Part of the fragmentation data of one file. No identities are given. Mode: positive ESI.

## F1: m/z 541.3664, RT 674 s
	95.088,"52"
	99.046,"56"
	127.036,"57"
	134.128,"54"
	182.077,"43"
	321.309,"46"
	395.281,"64"
	437.325,"54"
	441.290,"46"
	454.338,"53"
	541.363,"43"
	541.367,"100"
	541.371,"98"
	541.374,"84"

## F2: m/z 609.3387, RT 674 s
	101.060,"14"
	101.098,"32"
	103.076,"10"
	131.071,"12"
	133.087,"11"
	145.124,"10"
	162.121,"10"
	235.161,"12"
	256.190,"12"
	500.344,"10"
	609.335,"25"
	609.339,"100"
	609.343,"97"
	609.347,"47"

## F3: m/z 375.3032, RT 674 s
	143.085,"7"
	179.091,"9"
	194.114,"9"
	209.135,"7"
	223.151,"8"
	251.182,"7"
	267.270,"7"
	267.272,"17"
	341.306,"10"
	341.309,"8"
	342.308,"7"
	375.301,"17"
	375.304,"41"
	375.307,"100"

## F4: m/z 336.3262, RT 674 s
	95.085,"46"
	95.087,"64"
	97.102,"61"
	108.100,"42"
	109.103,"49"
	111.119,"55"
	114.092,"69"
	170.156,"44"
	189.168,"46"
	301.292,"100"
	319.298,"49"
	319.306,"81"
	336.323,"76"
	336.329,"52"

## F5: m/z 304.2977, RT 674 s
	98.097,"19"
	212.240,"44"
	304.295,"48"
	304.298,"87"
	304.301,"100"

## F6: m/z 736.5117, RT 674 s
	101.096,"100"
	101.098,"29"
	103.076,"92"
	103.078,"50"
	115.077,"29"
	131.109,"41"
	133.087,"26"
	133.091,"27"
	145.124,"68"
	145.126,"37"
	189.153,"33"
	261.208,"30"
	336.741,"28"
	734.846,"58"

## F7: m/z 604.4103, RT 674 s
	101.098,"100"
	103.076,"62"
	145.124,"57"
	289.161,"44"
	303.199,"41"
	323.843,"48"
	337.968,"44"
	338.215,"50"
	394.289,"47"
	411.018,"48"
	589.384,"45"
	599.657,"43"
	604.403,"45"
	604.406,"53"

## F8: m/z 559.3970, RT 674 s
	161.117,"93"
	177.117,"90"
	215.128,"80"
	215.151,"83"
	239.143,"93"
	276.160,"81"
	280.701,"95"
	314.219,"79"
	315.239,"82"
	337.254,"96"
	340.212,"78"
	362.261,"100"
	456.287,"93"
	553.725,"88"

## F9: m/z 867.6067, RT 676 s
	101.063,"37"
	101.919,"11"
	173.116,"100"
	173.121,"56"
	179.120,"15"
	213.044,"19"
	317.232,"23"
	319.075,"25"
	792.497,"17"
	835.501,"11"
	852.575,"22"
	865.618,"17"
	865.627,"36"
	867.599,"10"

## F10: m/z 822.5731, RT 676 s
	97.099,"12"
	99.117,"14"
	107.026,"58"
	107.028,"21"
	107.030,"16"
	113.062,"15"
	151.055,"22"
	151.057,"15"
	658.373,"11"
	822.565,"27"
	822.570,"18"
	822.574,"100"
	822.579,"84"
	822.583,"70"

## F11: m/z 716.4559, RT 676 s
	133.087,"33"
	133.089,"37"
	384.101,"30"
	509.277,"63"
	509.284,"41"
	583.350,"74"
	583.354,"100"
	583.361,"45"
	625.342,"30"
	625.358,"55"
	626.370,"30"
	639.402,"49"
	641.429,"32"
	716.460,"34"

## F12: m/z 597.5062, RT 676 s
	95.085,"21"
	95.087,"19"
	97.101,"20"
	97.102,"19"
	97.104,"20"
	99.081,"23"
	109.100,"28"
	109.105,"21"
	133.103,"22"
	597.499,"33"
	597.503,"38"
	597.507,"29"
	597.511,"54"
	597.515,"100"

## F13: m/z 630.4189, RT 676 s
	405.233,"14"
	479.301,"32"
	479.308,"11"
	511.326,"13"
	539.317,"22"
	539.325,"100"
	539.328,"29"
	540.323,"12"
	540.327,"23"
	540.331,"21"
	581.367,"15"
	581.371,"23"
	581.378,"21"
	582.381,"17"

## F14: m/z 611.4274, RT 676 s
	220.095,"16"
	390.195,"31"
	405.233,"21"
	447.275,"21"
	479.294,"25"
	479.301,"40"
	520.324,"36"
	520.327,"28"
	520.331,"100"
	520.334,"51"
	520.342,"21"
	521.333,"16"
	522.330,"19"
	539.321,"27"

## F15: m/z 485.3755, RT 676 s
	95.088,"6"
	97.066,"3"
	136.919,"5"
	237.082,"4"
	257.165,"6"
	365.142,"5"
	368.159,"3"
	409.351,"6"
	431.394,"4"
	433.247,"4"
	445.296,"9"
	467.348,"6"
	468.376,"4"
	485.382,"100"

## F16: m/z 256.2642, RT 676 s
	256.264,"17"
	256.266,"100"
	256.269,"49"

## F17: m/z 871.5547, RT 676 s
	103.079,"65"
	113.062,"57"
	133.087,"100"
	161.099,"58"
	176.132,"73"
	399.202,"59"
	408.795,"77"
	591.323,"78"
	739.436,"68"
	742.146,"61"
	792.515,"60"
	798.438,"58"
	871.556,"72"
	871.565,"78"

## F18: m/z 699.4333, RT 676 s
	509.273,"100"
	509.277,"83"
	509.280,"38"
	509.284,"31"
	510.283,"28"
	525.310,"41"
	565.335,"46"
	583.346,"42"
	584.354,"41"
	599.382,"29"
	608.383,"30"
	625.362,"35"
	639.410,"53"
	639.422,"35"

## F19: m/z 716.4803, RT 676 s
	101.095,"58"
	101.096,"43"
	101.098,"100"
	103.076,"89"
	103.078,"78"
	103.079,"34"
	131.109,"65"
	133.087,"58"
	145.124,"77"
	147.103,"37"
	147.107,"40"
	293.198,"51"
	716.477,"96"
	716.486,"51"

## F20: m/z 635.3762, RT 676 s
	110.036,"4"
	238.115,"3"
	590.417,"1"
	633.310,"1"
	635.380,"100"

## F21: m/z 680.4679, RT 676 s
	101.096,"100"
	101.098,"77"
	109.080,"34"
	117.093,"49"
	133.087,"52"
	145.124,"32"
	203.167,"62"
	244.164,"32"
	262.210,"31"
	295.701,"35"
	299.728,"33"
	367.256,"35"
	367.262,"33"
	413.759,"33"

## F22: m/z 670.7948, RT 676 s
	101.096,"100"
	101.098,"31"
	101.099,"29"
	103.076,"43"
	103.078,"26"
	131.111,"21"
	133.089,"33"
	145.124,"49"
	147.103,"33"
	230.153,"24"
	266.178,"23"
	293.225,"21"
	656.618,"20"
	670.802,"30"

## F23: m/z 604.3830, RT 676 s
	103.075,"24"
	103.076,"41"
	103.078,"31"
	133.085,"27"
	133.087,"30"
	163.076,"33"
	163.078,"27"
	177.129,"63"
	177.132,"100"
	263.168,"31"
	531.299,"28"
	604.383,"87"
	604.387,"87"
	604.391,"39"

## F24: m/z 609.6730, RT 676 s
	101.096,"48"
	101.098,"100"
	103.075,"36"
	103.076,"40"
	103.078,"85"
	133.089,"76"
	145.124,"96"
	189.149,"33"
	193.134,"39"
	247.193,"38"
	249.167,"41"
	303.202,"34"
	311.864,"33"
	453.557,"32"

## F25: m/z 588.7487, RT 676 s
	101.096,"100"
	101.098,"92"
	103.078,"86"
	186.131,"60"
	222.151,"61"
	241.143,"61"
	324.227,"61"
	337.965,"78"
	349.902,"70"
	358.006,"60"
	383.925,"62"
	386.946,"68"
	509.345,"62"
	587.054,"76"

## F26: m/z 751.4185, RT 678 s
	119.087,"8"
	123.044,"9"
	139.098,"7"
	140.109,"7"
	198.140,"10"
	219.070,"8"
	227.206,"7"
	323.727,"8"
	385.347,"9"
	583.304,"7"
	680.401,"11"
	735.583,"7"
	749.543,"100"
	751.413,"26"

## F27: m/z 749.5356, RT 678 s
	503.328,"3"
	519.661,"4"
	603.300,"4"
	615.377,"3"
	635.388,"2"
	674.405,"3"
	692.395,"3"
	713.452,"2"
	734.430,"3"
	747.459,"4"
	747.559,"4"
	749.535,"14"
	749.539,"100"
	749.543,"18"

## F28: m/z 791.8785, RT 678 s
	101.098,"88"
	103.075,"67"
	117.093,"100"
	145.124,"62"
	161.119,"48"
	189.149,"81"
	203.167,"51"
	278.705,"58"
	329.226,"67"
	399.954,"48"
	469.663,"61"
	476.048,"51"
	495.992,"56"
	791.870,"59"

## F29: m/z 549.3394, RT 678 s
	99.081,"4"
	169.117,"2"
	217.149,"5"
	243.128,"3"
	276.149,"3"
	383.330,"1"
	449.256,"3"
	456.314,"3"
	458.318,"3"
	477.352,"2"
	549.334,"13"
	549.338,"49"
	549.342,"57"
	549.346,"100"

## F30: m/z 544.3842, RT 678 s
	147.082,"21"
	159.083,"15"
	425.288,"15"
	425.291,"51"
	425.294,"48"
	426.295,"26"
	453.281,"33"
	453.284,"53"
	453.288,"39"
	453.291,"100"
	453.294,"20"
	454.288,"19"
	454.294,"21"
	454.298,"15"

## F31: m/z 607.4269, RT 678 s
	101.096,"100"
	101.098,"97"
	101.099,"62"
	103.076,"74"
	103.078,"63"
	117.093,"52"
	131.109,"76"
	145.126,"81"
	215.146,"67"
	215.149,"76"
	267.839,"69"
	338.904,"52"
	605.899,"73"
	605.903,"98"

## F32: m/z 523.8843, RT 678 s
	99.081,"44"
	108.085,"21"
	117.091,"37"
	117.093,"100"
	117.095,"50"
	118.095,"26"
	157.124,"71"
	157.126,"73"
	175.129,"20"
	175.135,"56"
	175.137,"32"
	233.178,"24"
	233.186,"21"
	234.181,"25"

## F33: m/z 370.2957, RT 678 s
	109.065,"19"
	124.117,"33"
	125.117,"43"
	133.091,"32"
	156.143,"24"
	159.117,"19"
	198.187,"58"
	198.189,"100"
	292.309,"22"
	329.235,"21"
	335.298,"28"
	370.291,"31"
	370.294,"33"
	370.300,"74"

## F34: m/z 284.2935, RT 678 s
	95.085,"12"
	247.245,"11"
	284.291,"18"
	284.294,"23"
	284.297,"100"

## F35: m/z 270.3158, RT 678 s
	102.130,"1"
	102.132,"1"
	186.222,"1"
	186.224,"2"
	186.226,"1"
	270.317,"100"
	270.319,"98"

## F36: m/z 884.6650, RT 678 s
	101.060,"89"
	101.061,"100"
	101.063,"24"
	115.113,"26"
	115.114,"27"
	133.096,"39"
	146.124,"24"
	160.111,"29"
	173.119,"44"
	173.121,"61"
	208.158,"27"
	270.317,"22"
	347.282,"25"
	884.668,"32"

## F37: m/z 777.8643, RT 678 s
	101.096,"56"
	101.098,"57"
	103.076,"85"
	103.078,"37"
	129.090,"44"
	133.087,"77"
	133.089,"41"
	145.123,"36"
	145.124,"100"
	189.151,"45"
	191.129,"57"
	237.172,"38"
	278.703,"36"
	775.986,"36"

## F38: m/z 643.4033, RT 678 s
	111.079,"66"
	120.092,"54"
	173.135,"45"
	175.041,"43"
	208.128,"41"
	281.066,"45"
	365.127,"50"
	366.124,"39"
	439.198,"100"
	467.266,"56"
	495.263,"97"
	541.341,"40"
	553.331,"47"
	569.332,"79"

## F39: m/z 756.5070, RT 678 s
	101.098,"99"
	102.068,"63"
	131.111,"66"
	133.089,"51"
	145.123,"68"
	145.126,"100"
	166.091,"42"
	292.722,"49"
	401.951,"41"
	408.255,"39"
	450.989,"39"
	486.312,"39"
	754.527,"60"
	756.499,"53"

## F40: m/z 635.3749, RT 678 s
	123.046,"2"
	193.125,"2"
	211.093,"3"
	250.118,"3"
	276.165,"2"
	388.209,"1"
	426.256,"2"
	542.342,"1"
	556.391,"4"
	557.405,"1"
	579.307,"2"
	635.372,"26"
	635.380,"100"
	635.384,"22"

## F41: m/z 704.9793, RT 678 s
	101.099,"88"
	103.078,"68"
	145.124,"100"
	145.126,"62"
	233.176,"60"
	249.175,"62"
	362.249,"55"
	376.894,"48"
	400.289,"60"
	439.049,"73"
	460.008,"51"
	661.934,"48"
	689.446,"46"
	702.947,"57"

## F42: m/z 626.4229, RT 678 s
	101.096,"55"
	101.098,"33"
	103.078,"35"
	133.091,"36"
	147.102,"75"
	214.820,"32"
	244.169,"35"
	253.821,"33"
	327.762,"39"
	495.833,"32"
	624.426,"100"
	624.438,"37"
	626.414,"43"
	626.418,"32"

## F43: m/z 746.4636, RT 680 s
	95.088,"36"
	133.092,"28"
	393.201,"31"
	553.305,"31"
	581.294,"36"
	581.298,"54"
	623.344,"26"
	655.364,"57"
	655.368,"59"
	655.372,"37"
	655.376,"36"
	655.380,"100"
	744.580,"32"
	744.589,"35"

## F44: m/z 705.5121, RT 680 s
	149.061,"5"
	335.026,"5"
	439.347,"5"
	470.283,"6"
	485.281,"6"
	493.285,"5"
	512.395,"5"
	636.380,"6"
	637.377,"5"
	703.408,"8"
	705.509,"37"
	705.513,"90"
	705.518,"100"
	705.522,"40"

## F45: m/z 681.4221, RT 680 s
	396.212,"26"
	405.230,"30"
	459.201,"25"
	505.284,"25"
	533.275,"82"
	533.279,"27"
	553.305,"36"
	607.343,"32"
	608.352,"26"
	679.400,"29"
	679.404,"62"
	681.420,"100"
	681.424,"46"
	681.428,"59"

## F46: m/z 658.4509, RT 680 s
	99.118,"12"
	133.087,"19"
	133.089,"34"
	539.325,"15"
	639.505,"17"
	640.509,"10"
	656.521,"13"
	656.529,"38"
	656.533,"51"
	656.537,"100"
	656.542,"14"
	656.546,"17"
	658.454,"46"
	658.458,"41"

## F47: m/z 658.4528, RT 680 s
	97.065,"43"
	111.081,"37"
	234.159,"43"
	282.098,"31"
	331.159,"23"
	369.197,"30"
	387.226,"33"
	512.331,"26"
	554.350,"25"
	586.400,"25"
	640.525,"25"
	656.542,"30"
	658.450,"100"
	658.458,"24"

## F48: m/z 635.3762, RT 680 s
	95.051,"1"
	123.040,"1"
	151.074,"1"
	151.076,"1"
	206.129,"1"
	224.099,"1"
	296.122,"1"
	408.236,"1"
	408.245,"1"
	556.398,"1"
	633.366,"1"
	635.376,"48"
	635.380,"100"
	635.384,"22"

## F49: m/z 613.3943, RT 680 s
	201.094,"20"
	229.089,"22"
	331.161,"21"
	363.185,"22"
	405.233,"59"
	406.233,"19"
	409.191,"44"
	410.195,"17"
	437.259,"72"
	438.264,"23"
	479.305,"100"
	511.330,"31"
	539.325,"78"
	540.323,"28"

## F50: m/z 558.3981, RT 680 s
	120.082,"40"
	121.031,"31"
	161.139,"34"
	207.108,"31"
	377.339,"50"
	411.242,"34"
	413.290,"37"
	439.307,"43"
	439.310,"83"
	439.317,"52"
	467.303,"100"
	468.305,"52"
	468.366,"41"
	558.401,"58"

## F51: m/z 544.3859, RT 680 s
	125.024,"15"
	133.065,"16"
	161.064,"16"
	218.133,"16"
	277.151,"41"
	351.215,"21"
	425.291,"39"
	425.297,"22"
	426.295,"17"
	453.281,"38"
	453.288,"100"
	453.294,"17"
	454.308,"16"
	455.288,"16"

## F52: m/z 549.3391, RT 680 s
	131.107,"12"
	133.094,"7"
	201.118,"6"
	284.156,"7"
	308.305,"7"
	356.292,"4"
	363.203,"7"
	453.335,"5"
	480.343,"5"
	513.361,"5"
	531.336,"7"
	549.338,"46"
	549.342,"100"
	549.346,"65"

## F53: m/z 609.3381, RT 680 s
	100.077,"17"
	101.063,"8"
	133.089,"9"
	145.126,"9"
	147.105,"11"
	286.844,"14"
	295.943,"13"
	369.245,"9"
	373.265,"10"
	514.379,"11"
	609.335,"24"
	609.339,"19"
	609.343,"100"
	609.347,"44"

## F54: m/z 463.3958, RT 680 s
	101.063,"65"
	133.092,"90"
	133.103,"100"
	145.134,"91"
	303.235,"65"
	337.150,"45"
	359.152,"49"
	404.321,"43"
	424.148,"60"
	435.368,"45"

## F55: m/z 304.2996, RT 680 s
	212.240,"10"
	274.257,"8"
	304.301,"100"
	304.303,"21"

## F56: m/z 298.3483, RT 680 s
	95.087,"9"
	100.077,"9"
	141.126,"11"
	186.222,"21"
	187.228,"10"
	200.241,"7"
	200.243,"11"
	256.264,"16"
	256.266,"13"
	256.276,"10"
	282.286,"7"
	298.345,"20"
	298.348,"100"
	298.351,"73"

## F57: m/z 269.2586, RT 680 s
	97.068,"25"
	97.101,"9"
	100.114,"52"
	128.148,"17"
	149.130,"15"
	158.158,"19"
	184.200,"29"
	186.217,"14"
	186.224,"57"
	186.226,"100"
	186.228,"14"
	248.118,"26"
	269.260,"19"

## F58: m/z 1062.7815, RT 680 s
	97.066,"10"
	99.084,"100"
	100.087,"15"
	101.061,"8"
	101.096,"11"
	101.101,"11"
	115.077,"22"
	117.095,"31"
	118.095,"9"
	127.114,"8"
	157.126,"80"
	158.128,"21"
	159.141,"15"
	1062.781,"7"

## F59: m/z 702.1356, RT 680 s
	99.082,"67"
	101.098,"70"
	117.093,"89"
	133.089,"60"
	145.124,"79"
	147.103,"99"
	173.123,"74"
	291.806,"55"
	355.788,"57"
	700.105,"56"
	700.435,"64"
	700.460,"61"
	700.465,"100"
	702.139,"62"

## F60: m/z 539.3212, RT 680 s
	131.087,"79"
	132.092,"48"
	159.083,"68"
	173.100,"84"
	177.092,"48"
	201.091,"53"
	249.115,"51"
	289.113,"57"
	331.156,"50"
	331.159,"100"
	363.185,"82"
	405.224,"89"
	405.237,"71"
	406.233,"84"

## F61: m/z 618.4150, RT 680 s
	101.101,"47"
	103.075,"47"
	103.076,"84"
	103.078,"57"
	131.107,"61"
	133.089,"75"
	145.124,"100"
	214.165,"40"
	244.169,"40"
	257.198,"76"
	283.181,"40"
	305.214,"43"
	350.884,"42"
	438.304,"40"

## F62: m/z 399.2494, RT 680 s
	98.985,"45"
	98.986,"52"
	101.098,"62"
	101.099,"22"
	155.108,"32"
	199.075,"100"
	199.077,"19"
	255.137,"34"
	299.162,"34"
	299.165,"54"
	299.168,"33"
	299.170,"39"
	356.969,"21"
	381.322,"18"

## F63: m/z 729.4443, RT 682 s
	116.107,"30"
	118.126,"100"
	127.041,"29"
	141.072,"25"
	153.058,"24"
	289.070,"25"
	451.167,"19"
	453.402,"23"
	480.239,"18"
	553.301,"25"
	553.334,"20"
	557.312,"21"
	640.381,"30"
	729.449,"22"

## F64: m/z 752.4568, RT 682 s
	105.036,"16"
	121.087,"37"
	345.300,"30"
	434.221,"14"
	492.240,"20"
	548.279,"4"
	548.320,"24"
	588.322,"28"
	721.414,"19"
	733.458,"10"
	750.422,"20"
	750.452,"26"
	750.491,"16"
	752.458,"100"

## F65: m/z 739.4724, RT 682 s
	101.098,"5"
	102.065,"3"
	109.025,"5"
	117.093,"7"
	190.139,"10"
	285.292,"6"
	394.311,"7"
	534.327,"6"
	540.331,"1"
	549.320,"9"
	737.388,"3"
	737.504,"10"
	737.521,"20"
	739.475,"100"

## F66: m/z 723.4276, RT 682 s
	99.118,"23"
	102.068,"25"
	149.096,"21"
	167.180,"21"
	228.208,"16"
	349.243,"21"
	412.378,"17"
	689.434,"20"
	721.418,"44"
	721.473,"15"
	723.423,"14"
	723.427,"41"
	723.431,"100"
	723.435,"57"

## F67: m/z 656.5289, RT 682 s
	109.103,"5"
	117.095,"4"
	125.098,"5"
	133.085,"10"
	133.087,"6"
	133.089,"11"
	133.091,"4"
	527.286,"4"
	639.502,"8"
	639.505,"21"
	639.513,"6"
	640.505,"6"
	656.533,"100"
	656.537,"61"

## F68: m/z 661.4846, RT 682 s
	97.104,"8"
	113.062,"8"
	228.131,"9"
	311.195,"8"
	314.213,"8"
	353.241,"9"
	369.203,"8"
	387.198,"11"
	399.237,"8"
	531.281,"9"
	659.440,"12"
	661.483,"15"
	661.487,"66"
	661.491,"100"

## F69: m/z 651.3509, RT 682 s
	167.070,"17"
	187.150,"22"
	310.281,"11"
	377.204,"14"
	576.291,"13"
	635.460,"12"
	635.464,"12"
	635.492,"12"
	637.409,"16"
	639.513,"12"
	648.460,"17"
	649.438,"13"
	651.349,"47"
	651.353,"100"

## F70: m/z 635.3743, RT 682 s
	106.022,"1"
	138.066,"1"
	149.084,"2"
	151.078,"1"
	166.097,"1"
	210.086,"1"
	267.128,"1"
	481.310,"1"
	500.326,"1"
	579.338,"1"
	633.446,"1"
	633.477,"1"
	635.376,"85"
	635.380,"100"

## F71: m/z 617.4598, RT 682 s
	137.061,"2"
	199.089,"2"
	203.109,"2"
	274.118,"2"
	275.087,"2"
	351.174,"2"
	423.276,"2"
	449.249,"2"
	539.328,"2"
	615.408,"2"
	617.456,"31"
	617.460,"53"
	617.464,"100"
	617.468,"16"

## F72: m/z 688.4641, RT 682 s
	99.118,"100"
	101.096,"61"
	130.096,"52"
	145.124,"52"
	145.126,"69"
	178.113,"50"
	453.052,"50"
	499.372,"54"
	633.426,"47"
	684.484,"48"
	686.453,"48"
	686.474,"53"
	686.660,"67"
	688.463,"67"

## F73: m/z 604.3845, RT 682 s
	103.076,"25"
	117.093,"67"
	121.068,"100"
	163.078,"25"
	177.129,"58"
	177.132,"53"
	207.106,"77"
	233.176,"24"
	263.165,"60"
	263.168,"43"
	289.686,"25"
	475.234,"34"
	604.387,"96"
	604.391,"65"

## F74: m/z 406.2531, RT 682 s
	119.088,"11"
	120.092,"12"
	123.068,"5"
	134.099,"6"
	143.089,"5"
	168.084,"5"
	196.116,"11"
	197.118,"6"
	348.068,"3"
	361.348,"6"
	390.227,"12"
	391.223,"9"
	391.236,"12"
	406.255,"100"

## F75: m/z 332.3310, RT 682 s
	240.270,"29"
	240.273,"58"
	332.330,"96"
	332.333,"100"

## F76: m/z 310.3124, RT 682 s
	95.085,"20"
	100.077,"27"
	156.145,"25"
	181.101,"3"
	310.309,"46"
	310.312,"39"
	310.315,"100"

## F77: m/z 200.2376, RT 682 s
	116.144,"9"
	116.146,"13"
	116.149,"2"
	200.236,"13"
	200.239,"41"
	200.241,"100"

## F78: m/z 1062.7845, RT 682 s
	99.081,"34"
	99.082,"100"
	100.085,"4"
	101.096,"8"
	101.098,"17"
	115.077,"10"
	115.079,"6"
	117.091,"6"
	117.093,"10"
	157.122,"15"
	157.124,"26"
	157.126,"45"
	175.137,"4"

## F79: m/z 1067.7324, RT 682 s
	99.081,"100"
	99.082,"83"
	103.078,"14"
	115.079,"16"
	143.072,"14"
	145.126,"17"
	151.068,"14"
	157.124,"34"
	157.126,"31"
	158.126,"20"
	159.129,"18"
	191.129,"21"
	589.864,"18"
	1067.733,"16"

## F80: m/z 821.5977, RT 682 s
	101.098,"50"
	177.113,"62"
	205.163,"75"
	271.193,"95"
	325.193,"88"
	685.402,"33"
	704.460,"46"
	708.568,"40"
	801.509,"35"
	819.450,"45"
	819.586,"48"
	821.586,"62"
	821.596,"100"
	821.600,"93"

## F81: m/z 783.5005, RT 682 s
	101.080,"42"
	102.092,"36"
	141.094,"36"
	221.083,"34"
	535.295,"34"
	547.199,"36"
	604.309,"34"
	617.370,"36"
	692.395,"58"
	692.403,"100"
	692.408,"49"
	709.448,"53"
	783.496,"44"
	783.505,"50"

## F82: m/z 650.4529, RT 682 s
	101.061,"92"
	101.096,"93"
	101.101,"55"
	145.124,"100"
	175.135,"57"
	194.136,"55"
	286.708,"55"
	350.821,"65"
	358.248,"60"
	399.010,"67"
	436.783,"65"
	459.665,"65"
	521.009,"60"
	550.880,"62"

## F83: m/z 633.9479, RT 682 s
	101.098,"61"
	102.100,"53"
	103.076,"100"
	117.095,"54"
	145.124,"77"
	235.159,"53"
	249.170,"56"
	351.932,"53"
	357.925,"47"
	359.979,"59"
	363.905,"51"
	386.285,"51"
	507.834,"63"
	515.849,"65"

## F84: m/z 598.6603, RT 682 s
	103.078,"82"
	109.078,"100"
	117.096,"51"
	133.089,"59"
	145.126,"55"
	180.105,"74"
	189.151,"48"
	205.148,"77"
	229.137,"60"
	234.152,"61"
	268.700,"48"
	379.919,"75"
	481.799,"66"
	596.889,"59"

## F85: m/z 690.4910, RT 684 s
	97.102,"2"
	99.117,"4"
	107.026,"22"
	107.028,"20"
	117.093,"3"
	151.051,"4"
	151.053,"2"
	151.055,"5"
	153.048,"2"
	239.108,"2"
	329.306,"3"
	690.492,"26"
	690.496,"100"
	690.500,"33"

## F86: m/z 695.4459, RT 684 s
	109.024,"10"
	118.099,"4"
	121.104,"4"
	153.050,"8"
	245.091,"4"
	530.367,"5"
	693.489,"18"
	693.493,"14"
	693.502,"5"
	693.506,"18"
	693.514,"4"
	695.446,"100"
	695.451,"96"
	695.455,"31"

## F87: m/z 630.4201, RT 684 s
	229.089,"14"
	437.253,"21"
	479.301,"18"
	511.326,"12"
	511.330,"26"
	539.317,"27"
	539.321,"100"
	539.325,"53"
	539.328,"30"
	540.323,"16"
	540.327,"36"
	540.331,"12"
	581.371,"12"
	613.387,"19"

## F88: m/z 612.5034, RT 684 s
	133.087,"19"
	133.089,"24"
	331.153,"26"
	405.230,"41"
	405.233,"20"
	409.191,"21"
	437.253,"23"
	437.256,"51"
	479.301,"34"
	595.477,"20"
	612.499,"47"
	612.503,"35"
	612.506,"74"
	612.510,"100"

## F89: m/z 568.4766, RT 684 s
	133.089,"10"
	133.091,"9"
	177.115,"11"
	327.202,"11"
	551.451,"20"
	551.455,"83"
	551.459,"18"
	551.463,"20"
	552.454,"11"
	552.461,"15"
	553.465,"10"
	568.473,"14"
	568.480,"100"
	568.484,"60"

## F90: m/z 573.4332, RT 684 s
	95.088,"4"
	99.044,"2"
	119.087,"2"
	120.991,"2"
	145.088,"3"
	267.092,"2"
	271.120,"3"
	379.285,"2"
	426.259,"3"
	453.294,"2"
	571.381,"3"
	573.431,"13"
	573.434,"98"
	573.438,"100"

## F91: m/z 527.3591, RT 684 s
	149.096,"41"
	149.098,"72"
	269.102,"85"
	269.107,"63"
	325.164,"71"
	325.167,"92"
	325.170,"59"
	455.299,"58"
	455.302,"100"
	455.305,"92"
	508.429,"53"
	508.432,"44"
	508.436,"46"
	509.434,"49"

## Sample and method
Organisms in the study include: Penicillium atramentosum, Vibrio cholerae O1 biovar El Tor
MS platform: timsTOF fleX
Preparation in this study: LC-TIMS-MS/MS and MALDI-TIMS-qTOF imaging on a timsTOF fleX; samples at 1 mg/mL in methanol.
Study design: Raw timsTOF fleX data were converted to open formats (mzML, imzML) with the TIMSCONVERT workflow to preserve ion mobility data. Samples include extracts from Penicillium atramentosum and Vibrio cholerae, alongside a methanol solvent control.
Method: timsTOF fleX
Title: TIMSCONVERT Raw Data LC-TIMS-MS/MS MALDI-TIMS-qTOF-DD MAALDI-TIMS-qTOF-IMS
MassIVE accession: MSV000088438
